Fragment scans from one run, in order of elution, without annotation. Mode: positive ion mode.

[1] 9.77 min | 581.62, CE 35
199.00:34 199.97:8 427.01:4 427.86:5 452.04:5 466.90:100 467.84:72 484.27:8 506.90:4 508.96:4 535.00:3 553.33:5

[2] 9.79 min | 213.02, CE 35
80.97:14 126.98:9 144.63:7 148.90:43 149.91:5 152.91:6 155.04:19 166.92:93 168.89:47 169.89:42 171.04:16 171.92:22 182.94:73 184.88:44 187.26:6 192.03:33 195.00:100 200.66:22

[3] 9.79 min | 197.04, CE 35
84.93:16 104.83:20 113.21:10 123.04:11 141.08:8 151.00:51 152.98:100 154.92:13 155.96:27 169.03:44 170.22:5 171.00:6 176.21:94 177.09:6 178.90:43 185.22:26 186.82:7 189.75:13

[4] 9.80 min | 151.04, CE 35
109.94:100 127.87:4

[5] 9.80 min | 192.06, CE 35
81.15:8 111.02:10 132.89:22 135.14:26 145.10:12 145.97:8 148.05:23 150.08:44 151.02:82 156.13:17 156.84:12 160.01:11 163.88:39 171.11:100 174.07:42 175.15:9 179.86:98 182.67:16

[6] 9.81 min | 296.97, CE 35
182.98:100 200.91:14 251.09:9 268.87:3

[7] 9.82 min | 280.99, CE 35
128.10:12 164.98:28 207.22:15 225.07:15 234.26:11 235.02:44 235.72:14 237.09:23 239.31:16 239.98:39 251.24:11 252.93:45 254.89:14 262.26:16 263.23:44 265.11:100 271.06:30 273.37:10

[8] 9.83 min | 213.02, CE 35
97.89:9 98.92:12 138.84:9 140.98:6 149.06:36 155.00:8 167.05:79 169.00:43 169.82:21 171.31:9 172.13:6 182.93:67 184.96:31 185.85:10 191.99:14 194.07:12 195.06:100 200.88:10

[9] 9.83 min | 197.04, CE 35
83.56:8 84.95:30 104.87:8 108.83:8 139.15:10 140.09:14 151.05:10 151.96:8 152.99:100 153.99:11 155.05:8 155.95:36 166.98:7 168.89:50 175.15:9 176.47:43 179.10:12 185.47:16

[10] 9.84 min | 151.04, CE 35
109.89:100 127.89:4

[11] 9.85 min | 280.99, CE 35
128.22:16 164.75:48 207.08:20 208.90:12 211.25:11 225.04:27 234.98:49 237.06:100 239.76:94 249.18:13 250.92:14 252.95:81 255.00:28 262.95:47 265.11:31 266.93:13 271.05:51 279.05:15

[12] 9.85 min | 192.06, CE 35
85.03:11 118.57:17 132.87:14 135.97:14 146.09:12 147.24:13 149.79:25 150.91:100 156.08:24 156.74:20 162.35:12 164.10:43 167.85:51 168.53:23 170.92:100 171.54:14 174.04:29 179.64:29

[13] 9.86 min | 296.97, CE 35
182.84:100 200.87:14 251.17:10 268.97:4

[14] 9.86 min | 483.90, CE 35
353.00:4 353.96:47 354.92:25 368.86:53 369.93:100 370.96:30 371.73:9 372.61:7 386.97:12 387.81:25 388.90:15 409.98:7 437.44:4 438.13:4 455.87:9 474.74:3

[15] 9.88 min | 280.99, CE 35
128.00:33 165.06:15 170.96:18 203.31:11 235.05:59 237.03:51 238.02:14 239.33:79 240.18:45 245.09:9 251.42:23 252.90:69 254.27:18 262.89:30 265.16:100 266.01:18 269.07:36 277.39:10

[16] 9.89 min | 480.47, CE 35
345.84:35 349.83:42 351.03:80 366.79:50 385.07:60 406.95:65 434.20:81 435.24:100 436.62:54 438.80:34 442.78:49 444.06:43 452.55:64 459.01:57 459.92:77 463.11:30 467.92:60 471.06:45

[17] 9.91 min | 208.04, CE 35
130.97:10 146.12:3 147.10:4 148.88:3 151.02:4 161.94:11 163.97:14 164.98:4 166.98:100 177.05:6 179.92:9 184.95:19 186.98:18 187.60:10 189.06:4 189.99:25 196.54:6 198.66:4

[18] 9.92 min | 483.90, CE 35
329.90:4 352.90:3 353.91:57 355.03:31 368.88:65 369.89:100 370.95:44 371.93:14 372.85:4 386.75:24 387.84:37 388.78:9 409.96:5 427.99:5 437.84:4 455.84:7 456.88:5

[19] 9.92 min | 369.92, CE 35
239.96:62 240.94:25 254.93:100 255.94:77 256.98:26 257.95:11 259.00:7 272.92:29 273.89:24 295.99:28 313.04:8 313.90:9 314.92:8 323.16:14 324.40:7 325.87:30 326.99:12 342.03:9

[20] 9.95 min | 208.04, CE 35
131.15:11 134.08:4 137.97:9 149.04:5 150.90:6 152.07:6 161.90:14 164.00:23 164.74:4 166.32:17 166.97:100 181.03:4 184.86:18 187.11:18 189.22:5 190.08:11 196.14:5 198.80:5

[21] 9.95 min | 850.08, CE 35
429.94:5 604.98:4 656.82:6 718.71:3 719.82:55 720.66:24 721.28:7 734.64:100 735.66:20 736.69:25 794.94:8 804.10:5 804.94:9

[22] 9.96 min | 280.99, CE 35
180.17:11 236.26:5 237.18:20 238.70:3 241.93:100 247.26:3 254.38:4 255.03:7 259.75:15 265.06:9

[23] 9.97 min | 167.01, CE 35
125.88:100

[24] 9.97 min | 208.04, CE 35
131.17:15 132.98:4 134.06:5 151.13:5 152.09:4 161.85:9 164.07:13 166.96:100 169.02:4 178.29:7 179.93:7 184.55:8 185.20:11 187.15:46 190.07:21 195.57:8 196.48:4 203.25:4

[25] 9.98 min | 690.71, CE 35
444.92:7 446.07:3 544.93:5 559.82:4 560.86:7 572.88:7 573.79:30 574.78:88 575.90:81 576.75:100 592.62:4 644.83:6

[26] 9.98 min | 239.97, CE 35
198.94:100 216.73:9

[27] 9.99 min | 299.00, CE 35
182.92:57 183.91:15 184.88:100 200.88:14 202.94:17 220.86:4 252.09:7 252.99:28 254.95:15 255.99:3 257.89:3 270.82:11 281.15:5

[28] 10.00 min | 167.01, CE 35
125.86:100

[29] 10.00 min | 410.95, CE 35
183.02:5 297.07:100 314.48:17 337.00:6 382.95:3

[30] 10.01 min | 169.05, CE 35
127.98:100 145.84:6

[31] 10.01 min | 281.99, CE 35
180.11:20 198.97:8 222.90:10 235.27:11 236.00:35 238.06:10 240.90:100 254.07:13 255.24:3 258.43:5 263.04:8 263.98:7 265.08:9 266.23:4

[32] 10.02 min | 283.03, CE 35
180.22:12 181.14:4 236.39:8 237.19:13 239.01:3 241.94:100 255.07:6 259.78:10 265.11:10

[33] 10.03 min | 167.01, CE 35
125.84:100

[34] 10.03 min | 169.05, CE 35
127.93:100 145.83:4

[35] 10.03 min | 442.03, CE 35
215.01:10 328.88:100 345.86:3 346.52:6 382.93:9 395.86:13

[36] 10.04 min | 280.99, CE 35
180.11:9 236.95:28 239.09:7 241.42:8 242.07:100 247.35:4 255.00:5 259.59:20 265.12:10 267.02:5

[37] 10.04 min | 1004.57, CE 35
641.78:31 645.91:35 744.90:21 807.97:39 833.48:35 874.93:28 890.51:100 914.66:63

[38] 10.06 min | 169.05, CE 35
127.90:100 145.81:5

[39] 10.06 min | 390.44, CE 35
233.36:42 275.16:19 276.94:39 279.34:35 315.90:23 316.98:100 318.07:25 323.09:23 331.02:46 334.66:56 343.91:80 345.00:71 346.07:37 346.97:65 348.86:39 350.55:20 361.97:61 362.98:52

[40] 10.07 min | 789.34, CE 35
431.73:4 578.11:4 659.91:3 672.86:31 673.70:22 674.75:84 675.67:28 738.50:6 742.71:100 743.86:15 765.78:9

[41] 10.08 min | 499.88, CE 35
369.90:29 371.01:21 383.82:6 385.14:73 386.06:48 386.91:27 387.98:14 403.88:15 404.98:9 426.81:15 438.57:7 454.07:100 470.32:7 471.27:37 472.12:15 479.00:13 481.84:9 500.18:7

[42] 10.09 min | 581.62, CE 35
198.93:26 426.90:7 451.11:4 464.77:6 466.01:6 467.02:100 467.97:45 475.00:6 483.24:5 484.32:6 490.78:4 534.93:15 536.96:5 552.25:6 554.07:5 557.89:8 572.78:7 573.69:4

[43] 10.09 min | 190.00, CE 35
100.85:26 128.94:54 129.85:100 133.00:12 133.85:19 142.93:24 143.82:13 145.96:12 147.07:33 147.99:25 156.88:21 160.35:26 161.94:17 168.91:48 171.32:24 172.18:16 178.00:13 180.56:30

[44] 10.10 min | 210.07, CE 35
150.90:6 152.07:4 154.10:8 164.15:13 165.77:8 168.13:19 168.95:100 182.01:8 186.98:19 189.50:54 192.09:45 193.14:31 194.09:3 195.12:11 197.61:19 198.41:7 200.43:4 201.17:26

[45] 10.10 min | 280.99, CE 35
180.10:8 198.89:3 236.09:4 237.01:17 238.87:3 241.44:19 242.05:100 247.20:5 255.12:8 259.63:16 265.20:8 267.15:5

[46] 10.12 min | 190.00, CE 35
80.79:19 98.88:41 119.02:35 129.08:91 130.02:100 131.01:52 133.03:41 142.96:91 143.94:90 146.91:83 147.89:60 149.07:66 160.28:28 161.13:32 168.40:44 169.17:65 171.15:41 172.12:53

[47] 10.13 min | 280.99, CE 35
180.13:5 236.98:15 238.86:6 241.91:100 247.10:6 254.73:5 259.86:16 265.16:12 267.08:3

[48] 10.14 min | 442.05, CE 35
214.91:12 328.87:100 345.64:5 346.58:6 382.91:5 395.90:11

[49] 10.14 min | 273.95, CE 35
214.91:100 227.99:18 232.12:6 232.92:31 245.48:6 250.74:4 255.15:3 256.14:4

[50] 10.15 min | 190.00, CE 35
110.92:16 129.01:45 129.94:100 131.02:20 133.26:29 142.98:20 143.98:62 147.04:95 147.99:38 148.97:29 161.19:14 162.05:20 167.27:11 169.01:74 171.07:13 172.09:37 177.67:50 180.28:12

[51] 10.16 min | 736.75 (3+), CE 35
591.06:62 592.07:36 592.81:28 604.47:16 606.90:29 620.88:34 623.01:100 654.87:16 671.67:37 687.98:18 708.78:36 709.86:29 800.94:26

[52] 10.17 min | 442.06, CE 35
214.96:12 328.91:100 345.99:10 382.89:27 395.82:20 400.91:7 424.03:5

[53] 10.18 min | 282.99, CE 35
237.12:5 241.94:100 259.80:17 265.26:4

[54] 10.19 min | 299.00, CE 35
182.91:4 184.99:6 253.03:8 257.82:100 275.63:6 281.23:3

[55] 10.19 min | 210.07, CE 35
149.97:7 163.93:18 165.53:8 166.72:12 168.16:27 168.98:100 175.49:8 181.92:19 186.79:13 188.31:5 189.15:32 189.89:12 192.01:43 193.18:45 195.15:9 197.75:34 200.36:9 201.22:16

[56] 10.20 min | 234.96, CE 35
104.89:6 122.01:9 123.13:3 179.11:100 188.92:40 190.85:30 192.94:4 193.91:7 206.31:4 206.97:9 214.19:6 216.20:5 217.09:18

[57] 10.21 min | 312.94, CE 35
198.89:100 216.79:6 267.07:11 271.21:5 271.88:17 292.23:5 295.23:4

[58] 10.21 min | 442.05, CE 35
215.04:5 221.24:3 237.01:9 328.87:100 346.36:5 382.81:38 395.96:49 399.41:5 400.92:29 414.96:5 419.47:5 423.87:13

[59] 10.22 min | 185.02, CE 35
140.92:59 143.86:100

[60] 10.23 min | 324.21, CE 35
268.16:100

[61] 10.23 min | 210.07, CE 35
85.85:4 137.24:3 138.21:4 164.01:26 164.91:4 168.00:26 168.94:100 179.13:6 179.93:9 181.62:18 187.06:22 189.30:65 192.00:42 193.10:51 195.05:36 196.08:3 197.96:21 200.88:52

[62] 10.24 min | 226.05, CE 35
183.93:3 184.91:100 203.00:14

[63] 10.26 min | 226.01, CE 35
183.77:5 184.88:100 202.96:17 205.13:3

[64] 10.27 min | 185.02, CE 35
140.87:70 143.87:100

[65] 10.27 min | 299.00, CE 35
257.84:100 275.54:6 280.85:4

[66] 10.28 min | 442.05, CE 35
174.81:9 179.39:11 237.17:24 238.02:25 291.18:13 328.95:90 346.22:10 369.58:12 382.83:87 395.17:21 395.77:100 396.45:48 401.02:41 413.78:17 418.37:12 423.33:33 423.95:9 433.09:14

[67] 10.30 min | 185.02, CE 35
140.85:80 143.85:100

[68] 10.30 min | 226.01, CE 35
179.82:6 184.90:100 202.80:11 205.32:5 208.16:5 216.88:3

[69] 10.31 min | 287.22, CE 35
173.00:12 174.96:12 198.83:14 200.93:15 201.85:10 203.12:79 223.07:25 224.93:13 229.04:8 241.03:29 242.89:11 245.89:100 258.25:11 263.97:17 266.78:10 268.29:32 269.11:71 277.98:10

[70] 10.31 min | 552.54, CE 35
222.35:17 226.93:22 279.80:36 343.91:23 371.03:62 433.52:23 438.96:53 454.03:54 478.85:18 506.89:82 508.90:24 528.84:34 529.49:18 533.62:60 535.10:67 536.11:38 538.36:28 541.88:100

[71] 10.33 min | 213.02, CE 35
88.01:10 126.92:7 148.99:4 152.96:4 155.13:5 166.77:100 168.92:5 170.98:10 171.92:47 177.22:11 182.94:8 184.28:5 185.15:7 192.38:15 194.01:11 195.14:67 201.46:9 203.28:5

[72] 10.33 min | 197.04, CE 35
105.01:57 109.03:7 118.99:11 134.99:35 136.87:10 139.06:8 140.50:6 141.13:12 150.97:59 153.00:13 155.14:16 155.94:30 161.25:11 166.95:7 169.05:20 176.19:33 179.09:100 185.28:16

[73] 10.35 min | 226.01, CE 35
105.01:7 120.08:3 179.94:8 181.87:3 184.32:14 184.97:100 189.77:5 197.98:3 202.86:17 205.31:9 207.05:4 208.13:11 209.90:5 213.81:7 216.69:7

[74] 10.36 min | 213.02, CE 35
87.85:8 111.03:8 123.03:6 143.16:6 148.97:10 153.01:12 155.02:5 157.08:6 166.84:94 171.20:18 172.07:33 177.17:22 185.18:14 191.77:8 192.52:15 195.01:100 201.28:8 203.87:10

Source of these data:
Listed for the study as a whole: Petroselinum crispum, blank sample
MS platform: LTQ-FT (Thermo Fisher Scientific)
This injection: organism: Petroselinum crispum; tissue: shoot; cultivar: Paramount; treatment: greenhouse grown, 15N labeled
Dataset: LC-MS analysis of parsley
Accession: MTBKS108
